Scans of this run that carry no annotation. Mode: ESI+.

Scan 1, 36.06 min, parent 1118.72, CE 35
988.52 = 100.0
667.35 = 95.9
908.84 = 56.8
891.79 = 49.8
783.88 = 45.3
893.85 = 38.8
501.18 = 33.3
1017.04 = 30.8
681.39 = 30.0
938.52 = 24.8
956.50 = 22.2
665.58 = 11.3

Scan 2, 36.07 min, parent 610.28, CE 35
397.28 = 100.0
448.25 = 95.1
398.28 = 31.7
449.25 = 30.7
577.24 = 22.5
195.08 = 17.5
436.08 = 14.9
368.18 = 12.0
365.25 = 11.6
578.38 = 9.8
236.17 = 6.7
369.25 = 4.4
592.24 = 4.3
437.14 = 4.2
366.32 = 3.9
434.21 = 3.4
224.29 = 2.6
591.28 = 2.2
174.25 = 2.0

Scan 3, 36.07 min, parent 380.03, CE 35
311.90 = 100.0

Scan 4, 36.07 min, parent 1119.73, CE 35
957.26 = 100.0
991.71 = 41.2
860.75 = 39.3
737.74 = 38.8
823.09 = 31.9
1091.83 = 29.2
1101.27 = 21.2
668.67 = 17.6
646.66 = 9.7
795.35 = 8.3
735.07 = 6.1

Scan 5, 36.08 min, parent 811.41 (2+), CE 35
736.64 = 100.0
680.07 = 56.8
737.47 = 19.8
788.15 = 16.5
722.67 = 15.1
1164.55 = 12.7
1165.55 = 12.2
681.00 = 11.2
1065.55 = 8.4
666.48 = 7.7
665.80 = 6.5
793.66 = 5.9
801.68 = 5.9
789.08 = 5.8
1222.65 = 5.6
1221.68 = 5.5
1166.67 = 5.1
1066.49 = 5.1
994.34 = 3.7
727.76 = 3.4
308.18 = 2.5
456.19 = 2.3

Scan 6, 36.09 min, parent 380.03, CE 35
312.00 = 100.0
311.08 = 4.2

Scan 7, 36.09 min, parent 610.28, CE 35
397.28 = 100.0
448.20 = 94.1
398.27 = 26.1
449.23 = 23.5
577.31 = 21.2
436.16 = 15.9
195.11 = 14.1
365.26 = 12.5
368.17 = 10.4
578.35 = 8.8
236.26 = 7.3
366.27 = 4.6
437.31 = 3.5
434.17 = 3.3
592.34 = 3.2
174.21 = 2.8
369.15 = 2.3
224.19 = 2.1
591.24 = 2.0

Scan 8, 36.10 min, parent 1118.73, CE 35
1091.86 = 100.0
922.48 = 46.2
729.83 = 41.1
963.04 = 35.0
956.38 = 34.6
851.89 = 31.1
1054.43 = 30.7
718.25 = 21.4
485.66 = 19.5
943.86 = 15.5

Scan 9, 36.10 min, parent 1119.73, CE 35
972.58 = 100.0
682.64 = 96.9
1101.60 = 72.6
664.49 = 62.5
1091.57 = 56.3
809.07 = 39.8
957.80 = 37.5
1011.12 = 36.8
1031.34 = 33.4
529.34 = 28.7
356.32 = 25.5
799.71 = 25.4
845.25 = 22.9
777.48 = 22.8
884.73 = 21.9
1034.60 = 18.3

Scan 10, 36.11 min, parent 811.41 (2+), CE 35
736.60 = 100.0
680.09 = 47.9
737.47 = 19.0
1164.52 = 14.5
788.60 = 13.5
1165.58 = 12.4
722.67 = 11.7
666.04 = 10.9
787.92 = 9.0
680.97 = 8.3
1065.44 = 6.4
1221.56 = 5.9
793.21 = 5.6
727.74 = 5.2
1066.51 = 5.1
794.00 = 5.0
801.75 = 4.7
1222.50 = 4.7
1166.68 = 4.5
994.40 = 3.8
667.00 = 3.0
723.61 = 2.4

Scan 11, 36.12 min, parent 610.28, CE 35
448.23 = 100.0
397.23 = 83.5
398.30 = 28.8
449.24 = 27.4
577.30 = 20.1
195.17 = 13.6
436.21 = 11.5
578.37 = 11.2
365.21 = 10.2
368.17 = 9.7
236.20 = 8.0
366.25 = 5.2
592.27 = 3.3
591.33 = 3.2
437.30 = 2.8
174.18 = 2.7
348.13 = 2.4
434.17 = 2.4
224.25 = 2.2
369.24 = 2.0

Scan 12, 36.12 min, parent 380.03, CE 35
311.94 = 100.0

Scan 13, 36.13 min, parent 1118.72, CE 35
956.43 = 100.0
788.55 = 92.5
608.75 = 73.3
507.56 = 66.0
1059.20 = 40.8
637.33 = 35.0
1100.36 = 33.5
773.38 = 28.1
650.37 = 27.4
937.55 = 27.4
1043.61 = 25.1
1086.37 = 20.9
760.22 = 20.5
536.00 = 17.3

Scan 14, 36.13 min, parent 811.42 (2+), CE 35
736.69 = 100.0
680.10 = 42.7
788.27 = 17.8
737.60 = 17.5
1165.59 = 14.8
1164.61 = 13.5
722.68 = 11.8
666.06 = 11.3
681.05 = 10.9
789.13 = 5.6
1222.65 = 5.4
728.06 = 5.3
793.19 = 5.1
1166.66 = 5.1
1065.46 = 4.5
801.68 = 4.5
1066.53 = 4.0
666.89 = 3.8
1221.69 = 3.8
794.12 = 3.5
723.56 = 2.9
994.60 = 2.9

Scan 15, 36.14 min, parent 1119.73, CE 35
957.19 = 100.0
988.28 = 79.5
667.28 = 70.2
1076.00 = 64.1
1033.35 = 63.6
638.58 = 58.9
485.55 = 55.9
668.56 = 45.1
550.46 = 43.9
985.51 = 41.9
971.41 = 38.4
682.36 = 23.1
1034.77 = 15.9
994.85 = 8.8

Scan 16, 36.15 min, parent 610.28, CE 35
397.28 = 100.0
448.22 = 95.8
449.31 = 24.9
577.29 = 22.5
398.26 = 21.5
436.20 = 15.7
195.08 = 15.1
368.25 = 11.0
365.21 = 9.6
578.40 = 8.4
236.15 = 7.3
366.21 = 4.1
592.24 = 3.6
434.17 = 2.9
369.32 = 2.7
224.23 = 2.5
437.28 = 2.4
174.17 = 2.3
591.24 = 2.2

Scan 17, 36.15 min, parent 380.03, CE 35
311.93 = 100.0

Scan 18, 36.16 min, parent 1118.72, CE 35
956.26 = 100.0
955.36 = 66.4
729.48 = 58.8
648.67 = 53.9
623.57 = 48.8
610.18 = 43.4
1100.54 = 41.8
831.34 = 38.7
915.84 = 8.7

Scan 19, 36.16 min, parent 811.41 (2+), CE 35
736.68 = 100.0
680.15 = 42.2
737.52 = 18.9
788.17 = 18.1
1165.60 = 12.6
681.01 = 12.5
722.68 = 10.8
1164.55 = 10.4
666.60 = 10.1
1065.61 = 6.5
1222.56 = 6.5
793.14 = 5.9
1221.57 = 5.7
1066.53 = 4.9
793.99 = 4.4
665.77 = 4.2
789.12 = 3.8
727.73 = 3.8
1166.63 = 3.6
723.45 = 3.3
802.17 = 3.2
728.56 = 3.1

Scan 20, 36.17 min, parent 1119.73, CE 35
1087.58 = 100.0
810.46 = 88.7
1061.41 = 58.6
1005.78 = 45.7
1091.71 = 29.2
777.59 = 26.9
1102.83 = 24.4
631.73 = 19.8
589.23 = 19.1
994.61 = 18.6
939.40 = 17.1
796.61 = 17.0
612.71 = 16.9
674.55 = 16.5
650.17 = 16.1
910.77 = 13.0
696.48 = 11.9
500.36 = 11.1
859.62 = 6.4
1008.47 = 5.5
485.54 = 4.4

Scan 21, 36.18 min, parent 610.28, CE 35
448.22 = 100.0
397.23 = 97.9
398.24 = 27.0
449.29 = 25.1
577.31 = 24.4
195.08 = 16.2
436.20 = 12.0
365.23 = 10.6
368.26 = 9.4
236.17 = 7.9
578.27 = 7.8
366.29 = 5.6
592.29 = 5.5
437.21 = 3.8
174.21 = 3.1
369.34 = 2.3
434.19 = 2.3
224.15 = 2.2
591.15 = 2.2
413.21 = 2.0

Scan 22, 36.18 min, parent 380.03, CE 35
311.97 = 100.0

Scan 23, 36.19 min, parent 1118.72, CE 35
956.30 = 100.0
776.63 = 49.3
420.08 = 37.0
1008.40 = 28.4
833.04 = 28.3
501.85 = 22.6
819.13 = 19.1
1100.89 = 16.2
794.32 = 6.2

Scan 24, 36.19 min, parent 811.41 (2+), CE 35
736.61 = 100.0
680.11 = 45.8
737.48 = 21.1
788.13 = 17.1
666.16 = 12.7
1164.59 = 12.1
722.65 = 11.4
1165.60 = 11.2
681.01 = 10.7
1065.50 = 8.3
1222.61 = 6.8
1221.55 = 6.3
1066.46 = 6.2
793.22 = 5.7
728.09 = 5.5
788.94 = 5.5
793.95 = 5.0
801.77 = 4.6
723.47 = 3.6
1166.56 = 3.6
994.33 = 3.5
666.90 = 3.1

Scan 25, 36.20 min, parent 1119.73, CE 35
1062.05 = 100.0
1101.66 = 42.7
736.05 = 35.1
761.65 = 28.3
989.22 = 27.9
763.61 = 24.4
682.50 = 23.2
890.04 = 22.1
1100.84 = 21.8
957.38 = 20.9
794.46 = 19.8
877.94 = 19.8
527.23 = 19.8
610.30 = 18.7
715.68 = 15.6
433.45 = 13.6
796.43 = 12.5
876.36 = 12.1

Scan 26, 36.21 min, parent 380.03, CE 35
311.95 = 100.0

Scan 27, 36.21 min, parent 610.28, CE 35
448.23 = 100.0
397.25 = 97.5
398.22 = 26.8
449.30 = 24.7
577.31 = 22.2
436.18 = 14.8
195.10 = 13.4
365.21 = 11.7
368.18 = 11.7
578.39 = 11.3
236.17 = 7.0
592.26 = 5.1
366.22 = 4.4
174.26 = 3.1
224.23 = 2.8
369.29 = 2.7
437.17 = 2.6
404.24 = 2.4
591.34 = 2.3
380.25 = 2.1
192.15 = 2.0

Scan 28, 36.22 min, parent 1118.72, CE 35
1031.40 = 100.0
906.99 = 48.8
794.37 = 47.6
1100.52 = 45.2
795.36 = 38.3
995.31 = 38.1
499.15 = 36.9
925.16 = 33.9
810.34 = 33.6
928.84 = 30.2
650.77 = 29.7
780.96 = 24.2
783.70 = 23.7
682.09 = 22.4
609.15 = 12.9
955.28 = 8.8
512.20 = 8.8

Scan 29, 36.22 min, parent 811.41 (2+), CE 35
736.64 = 100.0
680.12 = 53.8
737.52 = 22.3
666.14 = 17.0
722.70 = 16.4
1164.54 = 15.0
788.56 = 14.3
1165.58 = 13.5
787.91 = 11.7
680.99 = 10.0
793.59 = 6.9
1065.51 = 6.7
1222.52 = 6.3
801.80 = 6.0
1221.55 = 5.1
1066.50 = 5.1
1166.59 = 5.0
727.75 = 4.3
723.57 = 4.1
995.50 = 3.1
994.52 = 2.9
667.07 = 2.6

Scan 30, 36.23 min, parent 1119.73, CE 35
832.79 = 100.0
957.41 = 59.8
799.14 = 48.4
1017.24 = 45.1
975.06 = 40.2
844.54 = 36.4
948.93 = 33.0
1092.16 = 27.0
828.92 = 25.5
781.35 = 20.9
535.26 = 19.9
483.78 = 18.1
1007.28 = 16.0
906.78 = 7.5

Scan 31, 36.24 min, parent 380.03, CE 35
311.93 = 100.0

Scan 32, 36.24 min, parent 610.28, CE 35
448.21 = 100.0
397.22 = 98.8
398.27 = 37.2
449.22 = 33.0
577.34 = 21.4
195.07 = 16.0
436.23 = 12.9
578.36 = 10.7
365.21 = 9.5
236.14 = 9.3
368.26 = 7.2
366.23 = 6.2
592.31 = 4.5
434.27 = 3.4
437.21 = 3.3
174.18 = 2.7
591.18 = 2.5
413.34 = 2.3
369.30 = 2.3
336.09 = 2.2
224.28 = 2.1

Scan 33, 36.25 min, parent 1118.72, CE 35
940.13 = 100.0
869.08 = 71.8
955.71 = 57.8
794.79 = 55.1
747.98 = 51.3
682.36 = 40.7
668.31 = 40.6
761.63 = 35.2
956.60 = 30.7
1002.75 = 28.4
815.37 = 27.0
758.31 = 15.0
631.55 = 14.8
830.74 = 12.1
503.60 = 5.7

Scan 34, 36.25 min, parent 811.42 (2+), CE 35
737.00 = 100.0
736.33 = 63.0
680.50 = 47.6
679.82 = 29.6
1164.58 = 21.6
788.54 = 18.4
1165.57 = 15.6
722.70 = 13.8
666.54 = 11.7
793.22 = 10.6
665.81 = 8.9
727.85 = 8.6
1065.52 = 8.5
1066.53 = 8.3
801.78 = 8.2
794.02 = 7.5
787.78 = 6.6
1221.67 = 6.6
1222.55 = 5.4
723.43 = 5.1
994.38 = 4.9
728.63 = 4.8

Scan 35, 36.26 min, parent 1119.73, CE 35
877.47 = 100.0
354.39 = 96.5
1091.18 = 56.2
722.18 = 51.9
1087.56 = 26.7
871.20 = 24.9
788.39 = 22.8
852.21 = 21.2
994.62 = 16.8

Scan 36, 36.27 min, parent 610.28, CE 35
448.22 = 100.0
397.19 = 93.0
398.20 = 49.8
449.34 = 40.7
577.27 = 23.4
195.15 = 17.4
365.23 = 14.1
436.21 = 13.0
578.27 = 12.8
368.16 = 10.5
236.16 = 10.0
366.28 = 5.9
437.21 = 5.4
369.28 = 4.4
592.36 = 3.9
224.18 = 3.1
413.24 = 2.8
434.21 = 2.6
196.10 = 2.4
174.14 = 2.3

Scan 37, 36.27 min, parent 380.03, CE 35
311.95 = 100.0

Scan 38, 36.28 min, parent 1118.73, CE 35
956.25 = 100.0
706.49 = 36.8
794.51 = 32.7
501.18 = 21.5
774.50 = 20.2
1061.79 = 19.7
967.80 = 16.4
705.66 = 9.5
909.27 = 8.9
907.37 = 7.2

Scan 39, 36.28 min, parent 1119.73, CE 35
1096.96 = 100.0
1101.54 = 65.3
811.33 = 64.5
1005.29 = 58.0
1009.70 = 41.3
799.45 = 37.6
1027.10 = 34.1
832.34 = 30.4
783.47 = 19.6
952.54 = 19.5
1016.01 = 15.9
1076.01 = 15.8
863.01 = 13.5
988.65 = 10.0
1087.64 = 9.6

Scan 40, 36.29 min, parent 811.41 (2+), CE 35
736.59 = 100.0
680.10 = 47.8
737.50 = 18.4
788.16 = 16.7
1164.58 = 15.7
722.72 = 14.8
666.10 = 11.5
1165.57 = 9.5
1065.44 = 7.4
793.18 = 6.5
681.05 = 5.9
1221.68 = 5.6
788.94 = 5.3
801.69 = 5.2
1222.61 = 5.2
727.71 = 5.0
794.02 = 4.0
1066.49 = 4.0
1166.56 = 3.1
666.94 = 2.8
994.42 = 2.7
671.50 = 2.4

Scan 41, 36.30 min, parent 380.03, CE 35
311.92 = 100.0

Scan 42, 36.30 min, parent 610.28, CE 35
448.24 = 100.0
397.24 = 98.4
398.24 = 26.8
449.24 = 23.8
577.27 = 21.2
436.18 = 16.0
195.08 = 13.2
365.26 = 13.0
368.20 = 12.4
578.41 = 8.5
236.17 = 7.0
366.18 = 5.1
434.15 = 2.9
369.30 = 2.9
174.26 = 2.7
437.31 = 2.6
413.34 = 2.4
592.22 = 2.3
224.24 = 2.3

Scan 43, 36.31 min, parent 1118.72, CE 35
1100.68 = 100.0
1086.73 = 54.0
394.16 = 36.8
1101.92 = 36.7
664.35 = 27.5
1037.11 = 27.5
872.03 = 25.1
341.07 = 23.1
720.46 = 19.4
585.42 = 15.7
760.41 = 11.4
987.96 = 10.8

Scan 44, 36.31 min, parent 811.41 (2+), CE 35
736.66 = 100.0
680.10 = 43.7
737.57 = 16.0
788.11 = 15.2
1164.58 = 14.1
666.15 = 11.1
681.01 = 11.0
1165.61 = 10.8
722.68 = 8.8
793.64 = 8.7
789.07 = 6.2
1065.45 = 5.9
1221.60 = 5.7
802.07 = 5.7
723.46 = 4.4
727.71 = 4.3
1066.57 = 3.7
994.43 = 3.3
792.75 = 3.1
1222.54 = 2.9
728.56 = 2.5
1166.63 = 2.5

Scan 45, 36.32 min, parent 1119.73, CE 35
962.81 = 100.0
1061.55 = 77.8
1101.56 = 70.8
955.72 = 44.9
1006.76 = 44.8
730.75 = 43.1
950.71 = 43.0
828.35 = 41.7
993.57 = 35.2
618.34 = 21.8
516.17 = 20.6
841.51 = 19.7

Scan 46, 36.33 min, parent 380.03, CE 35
311.93 = 100.0

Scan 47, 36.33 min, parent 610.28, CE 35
397.24 = 100.0
448.20 = 97.4
398.26 = 29.4
449.21 = 26.0
577.32 = 24.2
195.08 = 16.0
436.05 = 16.0
368.16 = 12.5
365.22 = 11.2
578.29 = 9.7
236.25 = 7.4
366.28 = 6.1
592.40 = 3.0
174.17 = 3.0
437.07 = 2.9
434.26 = 2.9
369.29 = 2.7
591.38 = 2.5
336.15 = 2.2
192.16 = 2.0

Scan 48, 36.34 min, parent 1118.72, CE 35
825.19 = 100.0
1033.39 = 74.4
1099.76 = 42.4
908.02 = 41.9
1100.72 = 36.3
354.95 = 31.9
999.92 = 26.2
978.16 = 20.0
1072.27 = 14.8

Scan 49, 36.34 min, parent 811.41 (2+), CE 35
737.12 = 100.0
680.12 = 54.2
736.28 = 42.5
1164.58 = 17.0
1165.58 = 15.8
722.77 = 15.6
788.60 = 14.1
680.95 = 12.0
666.13 = 11.8
787.81 = 7.8
794.02 = 7.2
793.20 = 5.9
727.94 = 5.8
994.42 = 5.5
1222.61 = 5.4
1066.50 = 5.2
802.00 = 4.9
1065.57 = 4.8
995.45 = 4.7
1166.63 = 3.9
1221.56 = 3.8
666.96 = 3.4

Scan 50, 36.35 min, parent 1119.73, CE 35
1101.03 = 100.0
1055.22 = 90.1
1101.68 = 64.9
1024.73 = 58.9
962.76 = 56.5
1075.91 = 49.2
836.66 = 39.8
540.53 = 33.1
958.49 = 29.5
743.19 = 24.8
799.61 = 24.0
812.27 = 20.3
921.33 = 18.6
565.80 = 14.4
827.91 = 14.3
796.30 = 12.7
793.21 = 11.0
1083.34 = 10.2
957.37 = 10.2
575.16 = 8.7
1060.35 = 6.1

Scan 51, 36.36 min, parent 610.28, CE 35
397.22 = 100.0
448.19 = 96.5
398.25 = 26.2
449.19 = 23.0
577.25 = 20.8
195.16 = 16.1
436.10 = 16.1
368.15 = 11.6
365.25 = 10.8
578.34 = 9.6
236.16 = 8.2
366.32 = 5.1
437.24 = 4.3
592.23 = 3.3
434.15 = 3.1
174.13 = 2.8
380.25 = 2.4
369.29 = 2.3
413.32 = 2.3
336.35 = 2.2
591.28 = 2.1

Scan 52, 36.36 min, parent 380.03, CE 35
311.93 = 100.0

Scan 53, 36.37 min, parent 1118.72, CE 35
795.39 = 100.0
682.45 = 61.2
1065.04 = 59.7
1090.62 = 51.0
956.49 = 37.2
811.25 = 28.8
1031.40 = 28.1
353.28 = 20.2
752.63 = 8.8

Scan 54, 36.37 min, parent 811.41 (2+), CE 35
737.07 = 100.0
736.35 = 69.2
680.50 = 38.6
679.82 = 28.5
788.23 = 22.3
1164.55 = 17.9
666.15 = 17.8
1165.52 = 16.8
722.68 = 16.6
794.01 = 10.1
1065.45 = 8.7
1221.52 = 8.7
793.05 = 8.2
801.70 = 7.6
727.86 = 6.7
788.97 = 6.3
1222.59 = 6.0
994.41 = 5.7
1066.52 = 5.7
1166.62 = 5.6
681.47 = 4.3
666.91 = 3.4

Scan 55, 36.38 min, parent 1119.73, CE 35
957.55 = 100.0
751.37 = 64.4
993.77 = 58.1
1077.30 = 56.2
631.21 = 45.3
1099.64 = 44.6
664.20 = 30.1
840.24 = 28.5
529.20 = 26.3
1007.95 = 21.3
877.53 = 13.1

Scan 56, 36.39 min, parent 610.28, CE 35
448.24 = 100.0
397.29 = 98.6
398.29 = 24.1
449.25 = 23.7
577.31 = 22.0
436.11 = 16.4
195.12 = 15.8
365.32 = 11.1
578.27 = 10.5
368.16 = 10.3
236.25 = 7.3
366.26 = 4.4
592.28 = 3.4
437.20 = 3.4
224.23 = 2.8
434.18 = 2.4
369.27 = 2.2
413.19 = 2.2
174.15 = 2.0

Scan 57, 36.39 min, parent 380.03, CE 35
311.91 = 100.0

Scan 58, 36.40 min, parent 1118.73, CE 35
1100.45 = 100.0
938.62 = 95.1
809.48 = 57.7
956.31 = 56.8
941.64 = 55.1
667.27 = 44.9
1015.51 = 27.8
918.91 = 20.5

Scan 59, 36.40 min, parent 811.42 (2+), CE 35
736.57 = 100.0
680.06 = 46.6
788.12 = 18.1
1164.58 = 15.6
737.47 = 15.1
666.09 = 10.9
722.64 = 9.8
1165.56 = 9.3
680.91 = 7.9
801.74 = 6.6
793.66 = 6.6
1065.50 = 6.4
1221.49 = 6.3
1066.50 = 5.0
1222.58 = 4.5
727.77 = 4.2
789.04 = 3.6
994.42 = 3.5
1166.59 = 3.1
671.64 = 3.1
792.97 = 2.8
667.04 = 2.5

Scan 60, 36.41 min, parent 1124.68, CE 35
1066.62 = 100.0
1065.64 = 78.4
1106.68 = 26.8
1105.70 = 17.6
995.66 = 6.9
994.58 = 6.3
1038.69 = 3.9
1096.71 = 3.8
1037.61 = 3.0
1095.67 = 2.4
864.61 = 2.0

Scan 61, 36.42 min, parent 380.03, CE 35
311.93 = 100.0

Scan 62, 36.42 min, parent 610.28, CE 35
397.27 = 100.0
448.20 = 96.8
449.23 = 31.5
398.35 = 28.2
577.33 = 20.7
195.06 = 14.9
436.04 = 14.4
578.32 = 12.1
368.15 = 10.9
365.25 = 10.5
236.24 = 8.3
366.20 = 5.3
592.26 = 4.4
437.22 = 3.8
369.27 = 3.1
174.11 = 3.0
434.15 = 2.9
224.27 = 2.9
336.18 = 2.4

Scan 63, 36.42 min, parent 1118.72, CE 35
955.99 = 100.0
1037.85 = 72.0
746.60 = 52.0
793.57 = 47.3
851.75 = 44.6
381.29 = 35.3
1100.96 = 27.5
630.35 = 26.0
649.37 = 22.2
501.02 = 21.0
666.53 = 18.3
604.31 = 16.5
906.50 = 16.4
423.24 = 16.2
488.59 = 12.5
1070.44 = 12.2
816.70 = 10.7

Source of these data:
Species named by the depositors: Brassica oleracea var. capitata
Instrument: LTQ-FT (Thermo Fisher Scientific)
Sample: organism: Brassica oleracea var. capitata; treatment: 0t compost; tissue: leaf
Study: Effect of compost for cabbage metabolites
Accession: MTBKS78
